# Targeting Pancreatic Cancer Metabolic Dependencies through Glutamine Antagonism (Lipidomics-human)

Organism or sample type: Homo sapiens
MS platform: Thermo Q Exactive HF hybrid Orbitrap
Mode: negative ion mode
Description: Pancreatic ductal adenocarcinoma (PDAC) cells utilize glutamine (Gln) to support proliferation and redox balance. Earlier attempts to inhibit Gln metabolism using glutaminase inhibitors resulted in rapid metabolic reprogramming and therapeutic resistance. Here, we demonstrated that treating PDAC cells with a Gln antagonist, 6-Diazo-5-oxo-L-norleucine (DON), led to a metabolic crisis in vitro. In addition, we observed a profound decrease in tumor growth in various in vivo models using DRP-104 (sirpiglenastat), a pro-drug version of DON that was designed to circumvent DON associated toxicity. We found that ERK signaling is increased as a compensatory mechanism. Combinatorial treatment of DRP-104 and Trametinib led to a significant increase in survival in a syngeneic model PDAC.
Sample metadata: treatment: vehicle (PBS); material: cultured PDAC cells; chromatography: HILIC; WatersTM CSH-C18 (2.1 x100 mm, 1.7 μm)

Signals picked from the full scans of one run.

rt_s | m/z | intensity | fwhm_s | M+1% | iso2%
349 | 123.0551 | 2.1e4 | 40 | - | -
350 | 121.0506 | 9.6e4 | 11 | - | -
350 | 107.0430 | 5.4e4 | 12 | - | -
350 | 94.9958 | 5.1e4 | 21 | - | -
350 | 106.0592 | 4.8e4 | 12 | - | -
350 | 157.0511 | 4.2e4 | 11 | - | -
350 | 110.0349 | 2.6e4 | 28 | - | -
350 | 121.5317 | 2.4e4 | 8 | - | -
350 | 107.0547 | 2.2e4 | 14 | - | -
350 | 77.7768 | 2.0e4 | 5 | - | -
350 | 108.0192 | 1.9e4 | 16 | - | -
351 | 131.0349 | 8.9e4 | 11 | - | -
353 | 288.0704 | 1.0e5 | 21 | 9 | -
353 | 329.0839 | 5.1e4 | 21 | 13 | -
353 | 135.0427 | 4.2e4 | 18 | - | -
353 | 266.0885 | 3.6e4 | 22 | 13 | -
353 | 201.0871 | 2.6e4 | 22 | - | -
353 | 322.0458 | 2.4e4 | 21 | - | -
354 | 114.9351 | 7.4e4 | 10 | - | -
354 | 87.0074 | 6.3e4 | 17 | - | -
354 | 302.0653 | 5.4e4 | 17 | 12 | 28
354 | 160.0609 | 4.4e4 | 17 | - | -
354 | 533.1841 | 3.0e4 | 14 | - | -
354 | 328.0626 | 2.9e4 | 18 | - | -
354 | 399.1077 | 2.5e4 | 17 | - | -
354 | 77.7782 | 2.3e4 | 18 | - | -
354 | 77.7547 | 2.2e4 | 6 | - | -
354 | 403.1148 | 2.2e4 | 14 | - | -
354 | 121.5295 | 1.8e4 | 6 | - | -
355 | 134.0745 | 1.1e5 | 8 | - | -
355 | 136.0182 | 7.0e4 | 17 | - | -
357 | 125.8987 | 4.0e4 | 16 | - | -
357 | 160.0600 | 2.3e4 | 25 | - | -
357 | 77.7783 | 2.1e4 | 8 | - | -
358 | 163.0618 | 3.3e4 | 14 | - | -
358 | 121.5333 | 2.5e4 | 6 | - | -
358 | 201.0877 | 2.0e4 | 6 | - | -
359 | 134.0179 | 9.8e4 | 6 | - | -
359 | 94.9625 | 5.4e4 | 12 | - | -
359 | 106.0201 | 3.5e4 | 12 | - | -
359 | 218.0442 | 3.1e4 | 12 | - | -
359 | 429.0709 | 2.0e4 | 21 | - | -
359 | 91.0053 | 2.0e4 | 34 | - | -
360 | 126.9035 | 2.9e4 | 89 | - | -
362 | 114.9352 | 5.7e4 | 12 | - | -
362 | 128.0339 | 2.3e4 | 73 | - | -
362 | 107.0432 | 2.2e4 | 18 | - | -
362 | 77.7560 | 2.1e4 | 21 | - | -
363 | 121.5339 | 2.2e4 | 8 | - | -
364 | 166.0170 | 4.9e4 | 7 | - | -
364 | 96.9760 | 4.3e4 | 74 | - | -
364 | 124.0307 | 4.0e4 | 7 | - | -
364 | 240.0842 | 2.1e4 | 17 | - | -
366 | 123.9810 | 4.6e4 | 11 | - | -
366 | 77.7787 | 1.9e4 | 16 | - | -
367 | 79.9561 | 7.9e4 | 11 | - | -
367 | 218.0457 | 2.9e4 | 13 | - | -
367 | 121.4899 | 2.3e4 | 21 | - | -
368 | 106.0598 | 2.5e4 | 18 | - | -
368 | 106.0206 | 1.9e4 | 27 | - | -
368 | 77.7788 | 1.8e4 | 11 | - | -
370 | 94.9962 | 5.6e4 | 9 | - | -
370 | 218.1614 | 2.9e4 | 12 | - | -
370 | 91.0364 | 1.9e4 | 5 | - | -
370 | 73.0283 | 1.9e4 | 13 | - | -
371 | 222.9138 | 5.2e4 | 47 | - | -
371 | 119.9420 | 2.1e4 | 53 | - | -
371 | 167.0568 | 1.9e4 | 25 | - | -
372 | 123.9817 | 4.1e4 | 12 | - | -
375 | 124.0304 | 3.0e4 | 7 | - | -
376 | 169.0973 | 4.3e4 | 33 | - | -
376 | 188.9386 | 1.9e4 | 64 | - | -
378 | 74.9925 | 9.5e4 | 52 | 8 | -
378 | 94.9630 | 5.6e4 | 19 | - | -
378 | 162.9591 | 3.4e4 | 44 | - | -
379 | 166.0173 | 3.1e4 | 17 | - | -
379 | 199.0754 | 2.8e4 | 28 | - | -
382 | 132.0554 | 1.1e5 | 7 | - | -
382 | 121.0506 | 6.2e4 | 7 | - | -
382 | 131.0349 | 6.0e4 | 6 | - | -
382 | 120.0556 | 2.5e4 | 12 | - | -
382 | 133.0506 | 2.2e4 | 8 | - | -
382 | 157.0512 | 2.1e4 | 7 | - | -
382 | 171.0664 | 2.0e4 | 10 | - | -
382 | 118.0396 | 1.8e4 | 8 | - | -
382 | 77.7778 | 1.8e4 | 13 | - | -
382 | 147.0665 | 1.8e4 | 7 | - | -
383 | 102.0545 | 2.5e4 | 37 | - | -
383 | 121.5313 | 2.2e4 | 6 | - | -
383 | 121.4874 | 2.2e4 | 8 | - | -
385 | 162.9596 | 3.0e4 | 27 | - | -
385 | 77.7546 | 1.8e4 | 10 | - | -
386 | 84.9499 | 8.9e4 | 13 | - | -
386 | 121.5323 | 2.2e4 | 13 | - | -
387 | 135.0438 | 1.1e5 | 16 | - | -
387 | 163.0391 | 5.3e4 | 17 | 10 | -
387 | 199.0754 | 2.5e4 | 87 | - | -
387 | 355.0143 | 2.4e4 | 17 | - | -
387 | 262.9064 | 2.2e4 | 73 | - | -
387 | 77.7783 | 1.8e4 | 17 | - | -
